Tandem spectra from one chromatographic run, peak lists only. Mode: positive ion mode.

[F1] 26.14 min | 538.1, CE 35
362.1	10000
361.1	5088

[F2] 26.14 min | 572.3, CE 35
554.2	1461
497.3	435
443.1	10000
425.3	402
340.1	1344
331.2	494
322.3	231
308.1	464
265.2	1288
247.2	1057
179.1	790

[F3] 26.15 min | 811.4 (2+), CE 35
1223.5	336
1222.5	726
1221.6	753
1166.5	568
1165.5	1469
1164.5	1608
1066.5	771
1065.4	992
994.3	409
794.0	538
793.1	698
788.5	1096
787.8	675
737.5	1545
736.6	10000
727.6	501
722.6	1406
681.0	1031
680.1	6538
671.7	349
666.5	1237
665.8	1376

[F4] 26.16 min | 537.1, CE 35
361.0	10000

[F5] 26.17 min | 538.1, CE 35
362.1	10000
361.2	7803

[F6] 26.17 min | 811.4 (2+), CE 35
1223.5	524
1222.4	1254
1221.5	1637
1166.5	586
1165.4	2366
1164.4	2654
1066.5	837
1065.4	1288
994.4	715
793.2	1370
788.1	1949
737.0	10000
736.3	6641
727.7	862
723.0	1523
722.4	1104
680.5	5898
679.8	5562
671.4	569
666.9	696
666.0	3269
308.2	502

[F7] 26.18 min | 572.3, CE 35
554.3	1847
497.2	718
443.2	10000
425.3	618
340.2	1155
331.2	635
322.2	214
308.1	750
265.2	1340
247.2	1046
229.2	220
179.2	611

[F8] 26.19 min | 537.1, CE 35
361.1	10000

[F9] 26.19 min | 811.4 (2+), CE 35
1222.5	892
1221.4	1160
1166.5	531
1165.5	1432
1164.5	2217
1066.4	543
1065.4	1010
995.5	349
994.4	438
793.2	720
788.1	1405
737.5	1455
736.5	10000
727.6	718
723.5	364
722.6	1865
681.5	369
680.5	4014
679.8	3792
666.9	427
666.1	2537
308.2	321

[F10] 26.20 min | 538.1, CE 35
362.1	9297
361.1	10000

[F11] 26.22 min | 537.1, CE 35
361.1	10000

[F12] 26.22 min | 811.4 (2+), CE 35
1222.5	1525
1221.4	1624
1166.6	691
1165.5	2120
1164.5	2837
1066.4	1172
1065.4	1488
994.4	624
793.8	690
793.2	1279
789.0	828
788.1	2358
736.9	10000
736.3	6748
728.4	402
727.7	917
723.4	458
722.6	2307
680.4	6377
679.7	5508
666.9	793
666.1	3330

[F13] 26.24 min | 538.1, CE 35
362.1	6533
361.1	10000

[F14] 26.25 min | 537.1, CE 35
361.1	10000

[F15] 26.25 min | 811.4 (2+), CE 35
1222.5	645
1221.5	947
1166.5	586
1165.4	1520
1164.4	1730
1066.4	565
1065.3	818
994.3	389
793.6	710
788.5	1106
787.8	485
737.9	316
736.7	10000
728.3	307
727.6	507
722.6	2056
680.9	943
680.1	6924
666.5	1281
665.8	903
456.2	254
308.2	239

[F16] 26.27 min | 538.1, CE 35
362.1	10000
361.1	7466

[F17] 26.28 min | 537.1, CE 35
361.1	10000

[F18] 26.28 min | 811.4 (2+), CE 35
1222.5	785
1221.5	872
1166.5	393
1165.5	1511
1164.4	1803
1066.4	719
1065.4	970
995.4	351
994.3	516
794.1	542
793.0	465
788.1	1559
737.5	1831
736.6	10000
728.1	406
723.4	413
722.6	1589
681.0	1340
680.1	7031
667.0	397
666.1	2164
308.2	389

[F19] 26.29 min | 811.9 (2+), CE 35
1223.5	1276
1222.5	1412
1166.6	1700
1165.4	2489
1164.6	1675
1067.4	624
1066.5	1088
1065.5	754
995.4	554
794.0	924
793.4	699
789.5	504
788.7	2404
780.2	560
737.4	10000
736.7	8242
728.6	663
723.0	3110
681.0	5620
680.2	6958
666.6	3210
665.7	756

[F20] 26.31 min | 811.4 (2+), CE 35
1222.4	942
1221.5	1036
1166.4	677
1165.5	1885
1164.4	1837
1066.4	765
1065.4	799
995.3	457
994.4	507
793.1	676
788.5	1543
787.8	850
737.5	1942
736.6	10000
727.7	643
723.4	526
722.6	1837
680.9	1475
680.1	6895
666.5	1830
665.8	1116
308.2	345

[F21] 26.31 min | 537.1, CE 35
361.1	10000

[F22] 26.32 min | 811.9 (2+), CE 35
1223.5	565
1222.5	1060
1221.7	599
1166.4	931
1165.4	2371
1164.4	941
1067.4	444
1066.4	1059
1065.4	475
995.3	485
794.0	853
793.2	565
788.5	1838
737.5	4204
736.8	10000
728.1	781
723.6	747
722.9	1974
681.0	2876
680.2	6235
667.0	1165
666.1	2091

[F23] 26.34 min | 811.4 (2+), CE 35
1222.5	913
1221.5	1240
1166.5	500
1165.5	1676
1164.5	1990
1066.5	692
1065.4	1096
995.4	477
994.4	431
793.8	455
793.1	996
789.0	507
788.1	1826
737.5	1552
736.5	10000
727.8	991
723.4	375
722.6	2095
681.0	1066
680.0	7646
666.0	2659
308.2	432

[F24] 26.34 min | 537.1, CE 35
361.1	10000

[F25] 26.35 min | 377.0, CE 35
309.0	10000
308.0	4790

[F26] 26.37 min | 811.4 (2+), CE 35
1223.6	271
1222.5	840
1221.5	1075
1166.4	392
1165.5	1521
1164.4	2445
1066.4	646
1065.3	865
994.4	579
793.4	1144
789.1	462
788.1	1755
737.4	2046
736.5	10000
727.6	703
723.0	1058
722.3	991
680.9	1526
680.0	6816
666.5	1466
665.8	1223
308.2	403

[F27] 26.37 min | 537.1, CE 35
361.1	10000

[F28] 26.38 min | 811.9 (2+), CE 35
1223.5	510
1222.5	1107
1221.5	279
1166.4	828
1165.5	1637
1164.6	807
1067.4	270
1066.4	662
1065.5	342
995.4	323
794.4	370
793.6	706
788.5	1355
737.9	800
737.0	10000
728.6	430
723.0	1632
681.1	2062
680.3	5122
667.0	877
666.2	1589
308.2	344

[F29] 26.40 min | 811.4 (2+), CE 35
1222.5	1686
1221.4	1268
1166.5	844
1165.5	2284
1164.6	3696
1066.4	1405
1065.4	1381
793.8	1543
789.0	842
788.2	2452
737.9	1203
737.1	10000
736.4	9937
728.2	609
727.5	605
723.6	1035
722.7	2637
681.5	631
680.4	8765
679.8	4641
666.9	966
666.1	4353

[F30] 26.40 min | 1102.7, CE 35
1084.5	4150
1083.8	1060
1074.5	307
1044.3	1964
989.3	760
971.3	880
893.3	417
892.2	867
835.4	349
666.3	10000
665.2	6846
648.3	2189
647.2	2374
608.4	1170
607.3	974
599.4	354
504.3	504
487.2	1077
486.2	1743
485.3	1859
372.1	318
339.1	978

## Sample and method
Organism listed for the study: Spinacia oleracea
MS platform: LTQ-FT (Thermo Fisher Scientific)
This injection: treatment: normal film; organism: Spinacia oleracea; cultivar: Wasesaradaakari; tissue: leaf
